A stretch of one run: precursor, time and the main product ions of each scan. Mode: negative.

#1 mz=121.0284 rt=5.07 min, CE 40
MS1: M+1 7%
over 50%: 121.028
up to 15%: 55.070 60.250 62.355 88.932 103.198 108.220

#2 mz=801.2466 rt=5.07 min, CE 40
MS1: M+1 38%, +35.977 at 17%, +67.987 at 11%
over 50%: 215.902
15 to 50%: 134.037 159.000 160.017 175.040 215.927 300.981 374.962
up to 15%: 71.974 174.054

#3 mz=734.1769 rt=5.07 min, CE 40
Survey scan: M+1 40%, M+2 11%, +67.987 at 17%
over 50%: 81.072 134.025 251.901 288.200 300.996 606.903

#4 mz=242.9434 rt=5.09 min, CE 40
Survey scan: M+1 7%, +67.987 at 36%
over 50%: 146.960 174.955
15 to 50%: 128.996
up to 15%: 118.965 119.050 130.993 135.006 137.061 163.040 175.001 194.989 199.002 202.998 222.983

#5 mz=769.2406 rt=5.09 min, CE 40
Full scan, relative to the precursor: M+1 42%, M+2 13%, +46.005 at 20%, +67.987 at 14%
over 50%: 216.904
15 to 50%: 301.002
up to 15%: 74.931 101.023 192.952 250.981 525.431

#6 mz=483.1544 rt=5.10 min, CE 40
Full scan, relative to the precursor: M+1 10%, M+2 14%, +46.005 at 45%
over 50%: 483.153
15 to 50%: 96.959 214.237
up to 15%: 95.952 118.930 241.005 301.005 321.161 333.888 425.082 453.152

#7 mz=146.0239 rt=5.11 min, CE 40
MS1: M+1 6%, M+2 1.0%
over 50%: 50.022 62.367 66.455 70.534 123.571

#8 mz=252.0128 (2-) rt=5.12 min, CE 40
over 50%: 96.959
15 to 50%: 153.021 159.975 168.042 184.061 241.002
up to 15%: 62.378 79.957 112.040 183.068 206.046 216.965 216.991 300.996

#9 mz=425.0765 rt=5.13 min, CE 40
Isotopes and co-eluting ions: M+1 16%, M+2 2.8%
over 50%: 96.959 425.076
up to 15%: 79.956 95.951 138.970 214.813 214.839 225.007 241.002

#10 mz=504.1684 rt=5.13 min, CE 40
over 50%: 134.024
15 to 50%: 162.019
up to 15%: 59.013 71.013 89.023 101.023 108.044 118.029 179.055 180.030 180.066 216.140

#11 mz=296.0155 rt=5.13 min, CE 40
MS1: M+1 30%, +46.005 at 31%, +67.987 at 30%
over 50%: 146.024
15 to 50%: 210.017 228.028 296.016
up to 15%: 96.960 110.025 118.029 134.046 144.046 186.019 216.267 252.026 254.004 260.060

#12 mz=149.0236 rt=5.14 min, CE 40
over 50%: 55.405 57.852 59.268 117.056

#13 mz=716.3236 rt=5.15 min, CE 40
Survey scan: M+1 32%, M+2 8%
over 50%: 59.013 300.990
15 to 50%: 113.846 234.055

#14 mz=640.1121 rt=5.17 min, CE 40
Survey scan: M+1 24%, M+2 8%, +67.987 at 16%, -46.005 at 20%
over 50%: 215.229
15 to 50%: 134.025 215.202 300.999 526.122
up to 15%: 104.952 209.079 382.338

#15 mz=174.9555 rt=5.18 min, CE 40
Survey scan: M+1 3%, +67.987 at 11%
over 50%: 146.960
15 to 50%: 118.965
up to 15%: 87.008 113.060 154.993 160.976 174.955

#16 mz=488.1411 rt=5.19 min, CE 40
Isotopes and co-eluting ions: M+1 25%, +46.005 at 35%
over 50%: 108.044 164.035 488.141
15 to 50%: 118.029 136.039
up to 15%: 71.013 120.045 134.025 164.013 215.958 215.984 300.986

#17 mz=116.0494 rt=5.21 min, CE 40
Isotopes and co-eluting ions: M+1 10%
over 50%: 116.049
up to 15%: 52.018 62.445 72.648 73.488 79.194

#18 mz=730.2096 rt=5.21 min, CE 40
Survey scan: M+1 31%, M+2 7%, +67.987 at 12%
over 50%: 134.024 213.758 300.976
15 to 50%: 526.125
up to 15%: 89.998

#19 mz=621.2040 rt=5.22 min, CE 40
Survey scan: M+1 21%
over 50%: 175.042 213.984 214.010 621.206
15 to 50%: 59.013 134.038 160.018 193.052 301.003
up to 15%: 57.033 125.024 145.009 153.962 355.212

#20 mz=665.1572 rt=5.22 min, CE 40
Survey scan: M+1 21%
over 50%: 439.087
15 to 50%: 301.004 461.099
up to 15%: 59.013 203.083 213.014

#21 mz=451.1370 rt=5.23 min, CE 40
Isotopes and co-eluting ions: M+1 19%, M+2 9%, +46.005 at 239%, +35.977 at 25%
over 50%: 225.064
15 to 50%: 130.065 451.143
up to 15%: 59.013 71.013 129.057 135.044 157.077 161.023 214.822 214.848 225.028 225.040

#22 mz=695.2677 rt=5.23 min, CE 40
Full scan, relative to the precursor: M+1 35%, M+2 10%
over 50%: 203.082
15 to 50%: 116.051 217.856 217.883 300.992
up to 15%: 131.033 137.909 142.067 244.872 280.009 320.749 469.103 566.085

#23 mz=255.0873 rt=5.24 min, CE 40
over 50%: 170.987 255.087
15 to 50%: 59.013 104.995 142.992 167.035 190.994
up to 15%: 92.995 96.960 152.012 195.067 216.900 216.927 237.078

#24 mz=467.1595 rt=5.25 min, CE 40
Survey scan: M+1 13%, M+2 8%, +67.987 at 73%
over 50%: 96.959 467.161
up to 15%: 51.906 59.013 71.013 72.992 79.956 85.029 113.024 195.066 220.968 220.993 225.067 241.039

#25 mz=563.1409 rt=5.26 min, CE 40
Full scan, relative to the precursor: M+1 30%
over 50%: 563.141
15 to 50%: 353.067 383.077
up to 15%: 282.055 283.062 295.061 297.077 300.984 323.056 325.073 365.067 413.088 443.097 473.108

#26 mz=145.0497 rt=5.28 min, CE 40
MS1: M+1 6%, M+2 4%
over 50%: 52.179 53.794 79.023

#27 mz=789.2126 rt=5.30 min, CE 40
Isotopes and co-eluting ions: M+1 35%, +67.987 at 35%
over 50%: 300.971 301.011 563.147
15 to 50%: 86.090 246.939 385.914 741.795 743.794 759.402

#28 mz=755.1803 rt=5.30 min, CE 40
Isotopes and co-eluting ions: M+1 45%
over 50%: 216.097
15 to 50%: 301.000 425.095 545.137
up to 15%: 84.052 174.942

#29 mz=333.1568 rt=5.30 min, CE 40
over 50%: 287.035 333.160
15 to 50%: 59.013 130.065 179.070 213.035
up to 15%: 116.051 127.967 164.049 192.032 207.055 222.079 265.072 318.139

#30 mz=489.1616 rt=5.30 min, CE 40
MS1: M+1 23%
over 50%: 190.027 205.050 489.162
15 to 50%: 175.003 223.061
up to 15%: 59.013 71.013 89.023 101.023 121.051 149.024 164.047 175.042 265.076

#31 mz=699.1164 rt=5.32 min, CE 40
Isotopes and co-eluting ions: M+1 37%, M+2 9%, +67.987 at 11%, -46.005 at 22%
over 50%: 300.970 301.010 563.144
15 to 50%: 313.169 394.266

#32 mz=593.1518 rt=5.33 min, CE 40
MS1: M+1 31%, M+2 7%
over 50%: 593.151
15 to 50%: 311.057
up to 15%: 65.905 190.029 282.053 283.061 297.041 298.052 301.007 312.064 341.071 383.077 413.088 473.109

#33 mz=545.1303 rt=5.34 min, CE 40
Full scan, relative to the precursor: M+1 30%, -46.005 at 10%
over 50%: 425.088 545.130
up to 15%: 117.033 173.026 185.025 215.038 217.016 217.117 305.046 306.057 307.062 335.056 365.067 455.106

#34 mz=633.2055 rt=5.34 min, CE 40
over 50%: 150.031 165.055
15 to 50%: 190.029 265.076 300.967 301.010 347.079 565.153 615.169 633.203
up to 15%: 101.025 179.094 205.052 323.101

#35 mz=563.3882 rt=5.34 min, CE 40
over 50%: 353.067 383.078
15 to 50%: 297.077 325.072 443.098 473.110
up to 15%: 117.033 295.061 311.061 323.061 337.072 365.065 395.084 413.090

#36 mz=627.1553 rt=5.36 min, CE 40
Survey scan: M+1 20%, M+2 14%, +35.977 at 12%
over 50%: 627.153
15 to 50%: 71.013 75.008 85.029 160.017 175.041 300.970 301.016 411.121
up to 15%: 51.017 95.863 229.034 434.086 563.244

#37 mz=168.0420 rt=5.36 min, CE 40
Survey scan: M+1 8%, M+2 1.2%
over 50%: 153.018
up to 15%: 110.000 125.023 137.995 168.042

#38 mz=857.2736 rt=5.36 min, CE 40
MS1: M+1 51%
over 50%: 190.026 205.050
15 to 50%: 149.025 164.048 175.004 223.061 300.988
up to 15%: 200.984 293.894 651.231

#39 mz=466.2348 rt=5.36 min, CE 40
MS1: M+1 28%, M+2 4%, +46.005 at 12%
over 50%: 466.240
15 to 50%: 134.036 149.060 213.898 316.167
up to 15%: 96.959 119.050 135.044 145.029 164.036 213.873 300.974 304.164 320.201

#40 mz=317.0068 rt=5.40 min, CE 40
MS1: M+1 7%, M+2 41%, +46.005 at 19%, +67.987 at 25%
over 50%: 112.985 128.995 149.002 169.007 192.991 212.998 317.011
15 to 50%: 116.996 144.992 164.998 189.017 233.008 287.096 301.005

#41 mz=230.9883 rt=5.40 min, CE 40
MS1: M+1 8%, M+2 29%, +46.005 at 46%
over 50%: 230.991
15 to 50%: 116.995 182.987 210.984
up to 15%: 94.993 126.999 144.990 147.005 154.992 163.002 166.994 171.008 190.996 211.003

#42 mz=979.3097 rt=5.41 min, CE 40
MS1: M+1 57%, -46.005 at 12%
over 50%: 214.027
15 to 50%: 149.026 190.027 205.053 214.001 301.002
up to 15%: 73.041 164.048 175.004 223.064 323.305 451.367 961.300 979.318

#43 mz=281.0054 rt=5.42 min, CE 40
over 50%: 193.050 281.006
15 to 50%: 96.959 134.036 176.998 177.018 178.027 197.005
up to 15%: 116.996 128.995 152.996 156.991 157.009 240.994

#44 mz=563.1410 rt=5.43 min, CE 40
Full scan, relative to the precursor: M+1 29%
over 50%: 563.141
15 to 50%: 353.067 383.077
up to 15%: 117.035 295.064 297.077 300.977 323.063 325.072 365.073 395.082 413.096 443.106 473.118

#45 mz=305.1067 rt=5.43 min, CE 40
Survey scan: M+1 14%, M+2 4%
over 50%: 96.959 305.107

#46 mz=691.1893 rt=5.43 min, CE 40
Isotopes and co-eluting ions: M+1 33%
over 50%: 300.984 367.088
15 to 50%: 59.013 60.940 71.013 228.009 229.017 243.034 265.056 266.059 267.065 281.086 631.635 691.190

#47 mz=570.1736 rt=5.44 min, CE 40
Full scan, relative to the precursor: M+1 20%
over 50%: 138.055 192.066 387.120 570.172
15 to 50%: 108.044 120.046 160.040 300.987 355.093 494.167 538.155
up to 15%: 182.047 526.188 552.166

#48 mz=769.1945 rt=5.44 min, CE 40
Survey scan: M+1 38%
over 50%: 284.034 299.056 300.989 425.088 545.132
15 to 50%: 335.060
up to 15%: 120.986 322.915

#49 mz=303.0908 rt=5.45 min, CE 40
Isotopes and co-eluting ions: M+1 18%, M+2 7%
over 50%: 96.959 303.091

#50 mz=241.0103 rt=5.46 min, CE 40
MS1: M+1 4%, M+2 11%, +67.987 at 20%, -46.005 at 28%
over 50%: 116.995 137.001 157.007 220.987 241.014
15 to 50%: 104.995 152.996 154.992 177.014 180.994 196.984 197.131 201.000 221.006

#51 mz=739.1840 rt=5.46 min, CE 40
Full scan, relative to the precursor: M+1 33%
over 50%: 214.793 269.046
15 to 50%: 301.002 425.095 545.131
up to 15%: 117.035 203.851 335.063 373.348 400.845 484.979 515.126

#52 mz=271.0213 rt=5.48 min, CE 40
over 50%: 147.005 203.082 214.139 227.061
15 to 50%: 92.995 116.050 116.995 128.996 167.014 182.990 187.021 207.026 225.065 230.991

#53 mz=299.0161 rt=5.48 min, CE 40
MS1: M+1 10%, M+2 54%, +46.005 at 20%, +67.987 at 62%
over 50%: 116.995 147.007 151.016 154.994 166.994 175.001 194.989 195.009 197.002 214.833 214.995 215.016
15 to 50%: 111.004 235.023

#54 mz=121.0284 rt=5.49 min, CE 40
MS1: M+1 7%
over 50%: 121.028
up to 15%: 53.080 58.709 62.451 64.191 89.157 102.746

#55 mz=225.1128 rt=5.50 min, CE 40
over 50%: 59.013 225.116
15 to 50%: 92.995 128.996 140.996 156.990 165.018 176.996 180.042 184.987 195.066 204.991 208.976 210.053

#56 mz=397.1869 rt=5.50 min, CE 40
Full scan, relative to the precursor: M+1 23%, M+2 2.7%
over 50%: 397.187
15 to 50%: 335.187
up to 15%: 87.044 113.060 137.096 257.155 261.113 273.186 275.166 291.197 309.207 353.198 361.172 379.176

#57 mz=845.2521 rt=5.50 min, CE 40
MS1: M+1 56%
over 50%: 190.028 205.052 223.062 300.978
15 to 50%: 149.025 175.004 301.010 388.779 624.349

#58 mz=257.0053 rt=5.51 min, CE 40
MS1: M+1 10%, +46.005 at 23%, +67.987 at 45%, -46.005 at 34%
over 50%: 102.999 257.007
15 to 50%: 104.995 123.005 132.990 140.995 143.012 152.996 173.002 188.997 193.010 216.991 217.087 236.998

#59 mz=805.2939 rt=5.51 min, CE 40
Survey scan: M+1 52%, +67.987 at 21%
over 50%: 195.069 225.079 300.984
15 to 50%: 165.020 180.043 181.051 196.876 333.394 390.858 501.069 595.230 612.211

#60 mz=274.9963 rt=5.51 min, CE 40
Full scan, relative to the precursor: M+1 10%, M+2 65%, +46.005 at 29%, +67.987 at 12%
over 50%: 120.990 140.996 170.989 275.000
15 to 50%: 92.995 128.996 130.992 161.002 178.993 190.996 206.990 211.000 231.007 254.991

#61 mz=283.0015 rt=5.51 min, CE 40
over 50%: 96.959
15 to 50%: 283.003
up to 15%: 102.985 109.016 128.995 159.005 166.992 179.013 194.988 203.128 214.993 222.983 242.987 262.994

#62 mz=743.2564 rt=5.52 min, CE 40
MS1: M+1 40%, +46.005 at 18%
over 50%: 190.029 205.053 301.002
15 to 50%: 71.013 146.037 149.025 150.032 164.049 165.057 364.386 367.107 414.160 563.185 710.395

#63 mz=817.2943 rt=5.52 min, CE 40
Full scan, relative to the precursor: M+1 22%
over 50%: 150.033 165.055 300.983
15 to 50%: 126.019 264.705 629.264

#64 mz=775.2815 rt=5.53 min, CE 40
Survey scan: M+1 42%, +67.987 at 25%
over 50%: 215.072
15 to 50%: 150.032 165.056 300.998
up to 15%: 195.067 215.047 228.070 454.131 456.707 565.211

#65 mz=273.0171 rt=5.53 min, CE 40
over 50%: 92.995 149.001 169.008 232.983
15 to 50%: 116.995 128.995 142.992 189.017 204.993 208.984 212.997 215.953 233.009 252.994

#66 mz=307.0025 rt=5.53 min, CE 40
over 50%: 59.013 89.023 182.987 214.784 307.007
15 to 50%: 71.013 96.959 116.995 119.034 127.077 128.996 152.996 190.992 202.996

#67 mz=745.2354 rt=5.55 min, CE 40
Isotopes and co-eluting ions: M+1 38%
over 50%: 341.089
15 to 50%: 105.102 150.032 151.041 160.054 162.034 165.056 175.077 197.047 213.012 301.000 359.156
up to 15%: 159.985 184.920

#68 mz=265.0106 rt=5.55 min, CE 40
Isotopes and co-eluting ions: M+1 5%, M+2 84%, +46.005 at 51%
over 50%: 176.997 178.992 204.991 216.989 224.998 244.988 245.009
15 to 50%: 116.996 128.995 137.001 156.992 184.986 217.089 221.081

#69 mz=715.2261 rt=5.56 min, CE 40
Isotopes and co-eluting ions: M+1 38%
over 50%: 160.054 311.080 341.088
15 to 50%: 123.045 159.046 167.036 175.078 178.066 197.047 300.976 329.144 359.154 671.244 680.763

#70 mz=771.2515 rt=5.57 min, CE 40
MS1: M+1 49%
over 50%: 213.919
15 to 50%: 190.029 205.052 300.993 359.157 367.108
up to 15%: 123.028 175.005 175.077 176.012 213.894 219.034 385.013 412.175

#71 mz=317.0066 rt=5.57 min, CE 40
over 50%: 112.985 164.996 192.991 212.997 317.011
15 to 50%: 116.995 128.995 144.989 166.992 169.007 214.994 215.035 232.986 233.008

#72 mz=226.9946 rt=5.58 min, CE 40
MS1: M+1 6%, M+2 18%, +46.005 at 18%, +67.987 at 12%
over 50%: 142.992 162.998 226.997
15 to 50%: 92.995 140.995 178.992 187.000 206.990 207.009
up to 15%: 59.013 159.006 166.995 181.009 214.202

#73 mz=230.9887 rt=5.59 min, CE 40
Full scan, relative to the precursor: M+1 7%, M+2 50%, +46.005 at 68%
over 50%: 210.984 230.991
15 to 50%: 116.995 182.987 190.995 211.003
up to 15%: 144.990 147.005 154.992 163.002 166.994 171.008 202.995 216.746

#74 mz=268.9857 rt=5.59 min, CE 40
over 50%: 268.984
15 to 50%: 96.959 116.995 154.992 164.996
up to 15%: 132.990 144.990 182.987 185.003 205.012 220.983 228.989 248.982 249.005

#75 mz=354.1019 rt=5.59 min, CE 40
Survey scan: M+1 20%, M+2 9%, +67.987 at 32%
over 50%: 129.037
15 to 50%: 73.011 124.016 139.039 267.069 354.102
up to 15%: 109.011 111.027 123.009 215.206 215.242 249.062 300.979 339.089

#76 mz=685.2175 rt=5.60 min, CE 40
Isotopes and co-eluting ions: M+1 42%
over 50%: 160.016 175.040 311.077
15 to 50%: 123.045 132.021 134.037 160.053 167.036 300.975 301.008 329.143 641.233
up to 15%: 151.003 193.052

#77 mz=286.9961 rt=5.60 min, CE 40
over 50%: 116.995 182.987 202.993
15 to 50%: 59.013 154.992 178.995 206.990 218.990 223.000 226.994 266.992 286.997
up to 15%: 199.000 247.005

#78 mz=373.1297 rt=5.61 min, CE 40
over 50%: 329.139 373.135
15 to 50%: 147.044 284.105
up to 15%: 109.028 121.028 146.037 159.044 160.052 161.059 175.076 283.098 299.129 300.986

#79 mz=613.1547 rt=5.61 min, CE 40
over 50%: 205.050 265.072
15 to 50%: 59.013 173.095 190.029 206.061 221.085 223.064 300.982 347.079 367.111 535.310 595.328
up to 15%: 163.041

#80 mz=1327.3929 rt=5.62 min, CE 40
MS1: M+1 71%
over 50%: 175.003 190.027 205.050 1103.326
15 to 50%: 119.013 149.023 164.047 223.061 265.072 289.073 300.974 795.240 897.264
up to 15%: 301.016

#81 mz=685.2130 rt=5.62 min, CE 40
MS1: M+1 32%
over 50%: 160.016 175.039 311.077
15 to 50%: 132.021 160.054 167.036 175.076 300.992 329.142 641.230 685.218
up to 15%: 347.175 435.670 656.410

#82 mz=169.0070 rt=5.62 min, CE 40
over 50%: 128.995 149.003
15 to 50%: 92.996 120.991 148.987
up to 15%: 68.995 119.011 140.997

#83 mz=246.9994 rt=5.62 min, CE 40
over 50%: 178.992 206.990 226.994 247.003
15 to 50%: 116.995 130.992 140.995 187.003 199.001 207.009 227.016
up to 15%: 128.995 132.990 198.983

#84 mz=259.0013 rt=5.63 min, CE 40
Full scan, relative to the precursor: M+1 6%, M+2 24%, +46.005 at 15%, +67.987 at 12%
over 50%: 154.992 174.998
15 to 50%: 190.995 192.989 195.005 218.990 238.994 259.003
up to 15%: 116.995 142.992 171.008 199.003 211.001 219.010

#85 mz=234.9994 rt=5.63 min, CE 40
over 50%: 166.992 194.987 214.993
15 to 50%: 68.995 116.995 128.995 170.989 187.002 195.008 206.988 215.014
up to 15%: 104.995 151.019 175.003

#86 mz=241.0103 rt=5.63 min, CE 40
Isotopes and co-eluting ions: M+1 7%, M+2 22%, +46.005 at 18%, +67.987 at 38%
over 50%: 137.001 154.992 157.007 220.987 221.006 241.014
15 to 50%: 104.995 116.995 152.995 173.004 177.017 180.993 192.992 201.000

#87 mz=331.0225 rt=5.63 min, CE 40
over 50%: 128.997 139.000 163.016 166.995 178.994 187.001 206.989 207.009 226.995 227.014 290.994
15 to 50%: 143.012 159.007 195.066

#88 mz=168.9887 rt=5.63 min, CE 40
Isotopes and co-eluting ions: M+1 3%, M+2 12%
over 50%: 168.989
up to 15%: 57.038 68.995 92.996 99.005 99.039 119.011 120.991 125.098 128.995 140.997 148.987 149.003 149.042

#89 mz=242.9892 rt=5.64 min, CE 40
over 50%: 128.996 174.955 242.991
15 to 50%: 116.995 130.992 146.960 152.996 166.992 182.990 194.987 202.996 222.985 223.003
up to 15%: 159.007

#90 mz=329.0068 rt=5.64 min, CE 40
over 50%: 160.052 175.075
15 to 50%: 159.044 161.060 176.996 177.055 178.063 204.994 209.079 216.888 224.997 240.988 299.024 314.043

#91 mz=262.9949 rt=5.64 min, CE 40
over 50%: 194.989 195.063 222.985 262.998
15 to 50%: 116.996 128.995 156.990 166.992 178.994 214.996 223.003 242.991 243.015
up to 15%: 195.008

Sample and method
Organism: Triticum aestivum
MS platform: Thermo Q Exactive HF-X Orbitrap
Study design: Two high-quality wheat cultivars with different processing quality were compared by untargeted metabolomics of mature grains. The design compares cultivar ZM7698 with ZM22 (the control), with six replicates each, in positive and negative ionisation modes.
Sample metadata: strain: Zhoumai 22; method: negative polarity, C18; extract: 80% methanol; material: grain; chromatography: Reversed phase; Thermo Hypersil GOLD C18 (100 x 2.1mm, 1.9um)
Data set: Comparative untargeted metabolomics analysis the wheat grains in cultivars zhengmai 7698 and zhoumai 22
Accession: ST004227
